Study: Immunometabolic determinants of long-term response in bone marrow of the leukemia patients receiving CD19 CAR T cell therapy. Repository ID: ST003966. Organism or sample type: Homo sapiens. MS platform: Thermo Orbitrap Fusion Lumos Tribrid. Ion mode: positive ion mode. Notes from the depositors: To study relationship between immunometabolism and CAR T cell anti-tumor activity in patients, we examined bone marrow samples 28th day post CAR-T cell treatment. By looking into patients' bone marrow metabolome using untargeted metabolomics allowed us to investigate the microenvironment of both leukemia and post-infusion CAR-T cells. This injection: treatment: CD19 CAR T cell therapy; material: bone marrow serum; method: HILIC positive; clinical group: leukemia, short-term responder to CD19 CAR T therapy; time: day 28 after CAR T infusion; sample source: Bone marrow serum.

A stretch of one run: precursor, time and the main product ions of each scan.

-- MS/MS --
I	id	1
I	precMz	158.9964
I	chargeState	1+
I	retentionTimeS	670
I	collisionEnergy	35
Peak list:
52.9377 : 0.47 | 56.9646 : 0.69
57.0669 : 0.45 | 58.0650 : 0.68
70.0649 : 0.78 | 71.9776 : 0.42
72.0806 : 0.82 | 88.0755 : 0.51
91.1018 : 0.46 | 98.9750 : 0.44
99.9392 : 0.43 | 103.0935 : 0.44
129.1685 : 0.40 | 131.1177 : 1.00

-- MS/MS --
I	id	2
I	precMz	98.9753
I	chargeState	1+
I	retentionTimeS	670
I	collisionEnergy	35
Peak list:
40.9303 : 0.27 | 41.0673 : 0.29
42.0337 : 0.46 | 43.0177 : 0.96
47.9277 : 0.29 | 55.0177 : 0.28
56.9646 : 1.00 | 71.0603 : 0.40
77.9276 : 0.33 | 79.8801 : 0.32
81.0444 : 0.36 | 82.0649 : 0.35
87.0603 : 0.31

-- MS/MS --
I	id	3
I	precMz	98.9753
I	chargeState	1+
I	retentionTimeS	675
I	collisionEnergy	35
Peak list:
42.0338 : 0.47 | 43.0177 : 1.00
56.9646 : 0.91

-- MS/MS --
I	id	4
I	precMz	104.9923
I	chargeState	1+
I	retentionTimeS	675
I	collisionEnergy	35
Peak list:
44.0494 : 0.36 | 45.0334 : 0.43
51.0228 : 0.39 | 52.0773 : 0.27
55.0429 : 0.39 | 58.0649 : 0.74
60.0806 : 0.53 | 77.0383 : 0.63
77.9301 : 0.31 | 95.0487 : 1.00

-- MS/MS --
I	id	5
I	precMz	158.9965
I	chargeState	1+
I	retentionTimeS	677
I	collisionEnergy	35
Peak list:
47.0499 : 0.48 | 50.0088 : 0.42
58.0650 : 0.62 | 72.0805 : 0.90
76.9328 : 0.58 | 88.0755 : 0.66
95.0851 : 0.65 | 131.1178 : 1.00

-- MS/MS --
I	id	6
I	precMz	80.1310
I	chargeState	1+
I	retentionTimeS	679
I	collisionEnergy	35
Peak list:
42.0417 : 0.08 | 44.0462 : 0.29
60.0743 : 0.28 | 62.0884 : 1.00

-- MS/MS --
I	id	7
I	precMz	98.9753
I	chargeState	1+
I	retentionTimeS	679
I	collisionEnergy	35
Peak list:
42.0337 : 0.41 | 43.0177 : 1.00
56.0492 : 0.33 | 56.9646 : 0.68
60.0427 : 0.27 | 70.0649 : 0.29
71.0602 : 0.33 | 76.0069 : 0.30
81.0445 : 0.37

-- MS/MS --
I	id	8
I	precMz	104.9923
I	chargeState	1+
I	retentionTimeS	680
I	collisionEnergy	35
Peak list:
45.0334 : 0.40 | 51.0228 : 0.47
55.0028 : 0.28 | 58.0648 : 0.63
60.0806 : 0.66 | 64.0156 : 0.32
95.0488 : 1.00

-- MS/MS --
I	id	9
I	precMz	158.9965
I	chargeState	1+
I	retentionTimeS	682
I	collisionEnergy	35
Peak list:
58.0650 : 0.63 | 61.9139 : 0.29
70.0648 : 0.44 | 72.0805 : 0.55
75.8965 : 0.31 | 76.9328 : 0.44
88.0753 : 0.62 | 131.1174 : 1.00

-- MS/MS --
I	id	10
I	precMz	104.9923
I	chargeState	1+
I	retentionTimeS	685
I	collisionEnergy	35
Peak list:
44.0494 : 0.29 | 45.0333 : 0.38
51.0227 : 0.41 | 58.0649 : 0.69
60.0806 : 0.69 | 77.0384 : 0.45
95.0488 : 1.00

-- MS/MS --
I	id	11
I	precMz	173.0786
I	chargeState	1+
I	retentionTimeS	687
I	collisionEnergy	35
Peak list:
67.0540 : 0.15 | 72.9369 : 0.22
86.0960 : 0.12 | 90.9029 : 0.29
173.0781 : 1.00

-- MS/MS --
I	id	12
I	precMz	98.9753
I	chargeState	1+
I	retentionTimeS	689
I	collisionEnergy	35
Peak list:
42.0338 : 0.68 | 43.0177 : 1.00
44.0492 : 0.36 | 55.0541 : 0.43
56.9647 : 0.39 | 71.0602 : 0.69
81.0445 : 0.41 | 81.0697 : 0.37

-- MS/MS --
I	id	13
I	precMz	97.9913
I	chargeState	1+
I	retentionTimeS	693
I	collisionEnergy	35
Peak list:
41.0384 : 0.46 | 42.0337 : 0.49
43.0178 : 0.41 | 44.0733 : 0.35
53.0384 : 0.45 | 53.0584 : 0.38
56.0494 : 0.67 | 56.9646 : 1.00
63.9965 : 0.38 | 70.0647 : 0.56

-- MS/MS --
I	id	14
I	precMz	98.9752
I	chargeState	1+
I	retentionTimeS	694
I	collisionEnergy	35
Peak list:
42.0337 : 0.38 | 43.0177 : 1.00
54.9013 : 0.21 | 56.9646 : 0.42

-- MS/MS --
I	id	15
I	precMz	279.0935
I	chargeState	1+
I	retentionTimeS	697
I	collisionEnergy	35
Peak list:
55.0427 : 0.20 | 61.9116 : 0.18
87.1030 : 0.20 | 99.0522 : 0.18
104.9918 : 0.64 | 136.9309 : 0.44
149.0228 : 0.42 | 154.9413 : 0.68
172.9517 : 0.38 | 201.0462 : 0.23
219.0564 : 1.00 | 233.1365 : 0.19
236.8035 : 0.23 | 279.0925 : 0.67

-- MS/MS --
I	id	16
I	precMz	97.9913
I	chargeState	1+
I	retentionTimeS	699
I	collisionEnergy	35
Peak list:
40.9559 : 0.29 | 42.0337 : 0.45
55.0541 : 0.45 | 56.0492 : 1.00
56.9646 : 0.64 | 58.9062 : 0.27
58.9088 : 0.28 | 70.0649 : 0.68

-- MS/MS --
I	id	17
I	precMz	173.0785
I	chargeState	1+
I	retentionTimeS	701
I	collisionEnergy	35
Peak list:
44.0492 : 0.11 | 46.0353 : 0.10
54.0518 : 0.10 | 67.0540 : 0.22
86.0961 : 0.20 | 88.8630 : 0.11
90.9029 : 0.34 | 131.0856 : 0.12
145.8444 : 0.12 | 160.1449 : 0.12
173.0780 : 1.00

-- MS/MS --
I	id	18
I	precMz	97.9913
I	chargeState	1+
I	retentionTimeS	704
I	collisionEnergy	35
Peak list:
41.0385 : 0.34 | 42.0336 : 0.57
43.0177 : 0.37 | 50.9538 : 0.33
54.9347 : 0.33 | 55.9883 : 0.27
56.0493 : 1.00 | 56.9646 : 0.80
58.0832 : 0.35 | 70.0649 : 0.74
83.9089 : 0.31

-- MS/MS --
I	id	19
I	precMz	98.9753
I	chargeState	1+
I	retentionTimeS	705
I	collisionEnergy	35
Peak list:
42.0337 : 0.54 | 43.0176 : 1.00
55.0176 : 0.31 | 55.0541 : 0.34
71.0601 : 0.27 | 81.0445 : 0.28

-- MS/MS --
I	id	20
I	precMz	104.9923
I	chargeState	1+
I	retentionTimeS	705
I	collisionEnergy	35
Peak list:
44.0493 : 0.27 | 45.0334 : 0.38
51.0227 : 0.36 | 58.0649 : 0.46
60.0805 : 0.69 | 95.0487 : 1.00

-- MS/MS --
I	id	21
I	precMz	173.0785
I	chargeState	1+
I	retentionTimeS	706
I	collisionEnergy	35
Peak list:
42.0695 : 0.13 | 66.0924 : 0.12
67.0540 : 0.16 | 78.9571 : 0.13
86.0963 : 0.22 | 90.9030 : 0.24
131.0849 : 0.11 | 173.0780 : 1.00

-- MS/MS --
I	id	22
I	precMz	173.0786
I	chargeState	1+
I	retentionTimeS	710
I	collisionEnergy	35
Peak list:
41.0385 : 0.14 | 41.9213 : 0.13
55.0541 : 0.14 | 67.0539 : 0.16
83.9860 : 0.13 | 86.0963 : 0.17
90.9028 : 0.40 | 91.0541 : 0.16
173.0782 : 1.00

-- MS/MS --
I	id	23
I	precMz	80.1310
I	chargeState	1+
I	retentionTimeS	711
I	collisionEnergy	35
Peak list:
42.0416 : 0.11 | 44.0462 : 0.38
60.0744 : 0.26 | 62.0884 : 1.00

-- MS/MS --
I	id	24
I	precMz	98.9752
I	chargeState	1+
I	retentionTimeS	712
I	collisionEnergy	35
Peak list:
42.0337 : 0.67 | 43.0177 : 1.00
43.0290 : 0.37 | 47.0641 : 0.32
54.0336 : 0.32

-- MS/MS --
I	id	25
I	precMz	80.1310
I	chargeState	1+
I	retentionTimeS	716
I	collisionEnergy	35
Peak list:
44.0462 : 0.43 | 60.0743 : 0.35
62.0884 : 1.00 | 63.0289 : 0.07

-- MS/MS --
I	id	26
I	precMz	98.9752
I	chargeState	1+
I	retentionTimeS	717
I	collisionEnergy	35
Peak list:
43.0177 : 1.00 | 45.8628 : 0.25
70.2189 : 0.29 | 73.2013 : 0.24
73.3154 : 0.24 | 75.1755 : 0.24

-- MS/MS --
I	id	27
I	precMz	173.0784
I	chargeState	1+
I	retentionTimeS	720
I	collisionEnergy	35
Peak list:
48.0306 : 0.14 | 51.9267 : 0.14
64.0454 : 0.14 | 67.0540 : 0.28
68.9190 : 0.14 | 86.0961 : 0.17
88.9755 : 0.14 | 90.9030 : 0.34
91.0539 : 0.17 | 120.9172 : 0.14
173.0783 : 1.00

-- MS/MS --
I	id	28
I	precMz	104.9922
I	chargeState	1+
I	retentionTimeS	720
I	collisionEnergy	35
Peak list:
45.0333 : 0.51 | 58.0649 : 0.48
60.0805 : 0.89 | 77.0384 : 0.32
79.0542 : 0.31 | 95.0486 : 1.00

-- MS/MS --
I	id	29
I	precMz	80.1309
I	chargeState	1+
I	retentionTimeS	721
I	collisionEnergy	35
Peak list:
42.0417 : 0.07 | 44.0461 : 0.35
60.0743 : 0.28 | 62.0884 : 1.00

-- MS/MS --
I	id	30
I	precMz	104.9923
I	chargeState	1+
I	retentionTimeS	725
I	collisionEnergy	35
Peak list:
45.0332 : 0.38 | 58.0649 : 0.42
60.0806 : 0.71 | 77.0383 : 0.41
87.0252 : 0.26 | 95.0487 : 1.00
